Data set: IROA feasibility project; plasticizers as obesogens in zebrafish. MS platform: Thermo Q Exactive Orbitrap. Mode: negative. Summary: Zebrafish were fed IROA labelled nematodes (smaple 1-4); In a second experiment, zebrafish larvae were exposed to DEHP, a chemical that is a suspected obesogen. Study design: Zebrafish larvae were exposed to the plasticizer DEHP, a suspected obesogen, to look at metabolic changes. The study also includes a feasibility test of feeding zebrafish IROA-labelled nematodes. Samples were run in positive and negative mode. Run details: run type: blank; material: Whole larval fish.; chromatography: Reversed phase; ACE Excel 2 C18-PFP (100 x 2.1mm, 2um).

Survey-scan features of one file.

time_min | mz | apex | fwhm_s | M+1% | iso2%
2.86 | 238.877 | 2.6e4 | 12 | - | -
2.87 | 178.884 | 2.0e4 | 3 | - | -
2.87 | 162.988 | 2.1e4 | 2 | - | -
2.87 | 242.906 | 1.8e4 | 1 | - | -
2.88 | 88.899 | 1.6e5 | 1 | - | -
2.90 | 226.928 | 1.7e4 | 2 | - | -
2.90 | 114.989 | 1.9e4 | 1 | - | -
2.90 | 286.934 | 1.9e4 | 3 | - | -
2.93 | 89.075 | 1.9e5 | 2 | - | -
2.93 | 137.036 | 1.7e5 | 4 | - | -
2.93 | 88.899 | 1.6e5 | 2 | - | -
2.94 | 88.901 | 1.4e5 | 1 | - | -
2.94 | 89.077 | 5.4e4 | 2 | - | -
2.94 | 196.941 | 1.9e4 | 4 | - | -
2.95 | 161.045 | 5.5e4 | 4 | - | -
2.95 | 352.931 | 1.8e4 | 3 | - | -
2.96 | 88.966 | 1.5e5 | 1 | - | -
2.96 | 89.011 | 1.4e5 | 5 | - | -
2.96 | 216.929 | 1.1e5 | 256 | - | -
2.97 | 114.989 | 1.7e4 | 4 | - | -
2.98 | 89.075 | 1.3e5 | 1 | - | -
2.98 | 88.899 | 8.7e4 | 3 | - | -
2.98 | 198.918 | 1.7e4 | 2 | - | -
2.98 | 88.901 | 7.9e4 | 2 | - | -
2.99 | 418.904 | 1.2e5 | 245 | - | -
3.00 | 100.988 | 7.4e4 | 12 | - | -
3.03 | 88.899 | 1.3e5 | 1 | - | -
3.03 | 89.074 | 1.3e5 | 1 | - | -
3.03 | 120.002 | 2.0e4 | 5 | - | -
3.03 | 230.975 | 1.7e4 | 3 | - | -
3.04 | 88.965 | 1.7e5 | 13 | - | -
3.04 | 238.877 | 2.3e4 | 2 | - | -
3.04 | 299.859 | 1.9e4 | 2 | - | -
3.05 | 219.893 | 1.8e4 | 3 | - | -
3.06 | 162.839 | 2.6e4 | 7 | - | -
3.06 | 352.931 | 1.9e4 | 2 | - | -
3.07 | 82.971 | 1.9e4 | 5 | - | -
3.08 | 310.931 | 2.3e4 | 4 | - | -
3.08 | 298.916 | 2.7e4 | 10 | - | -
3.09 | 150.962 | 3.1e4 | 181 | - | -
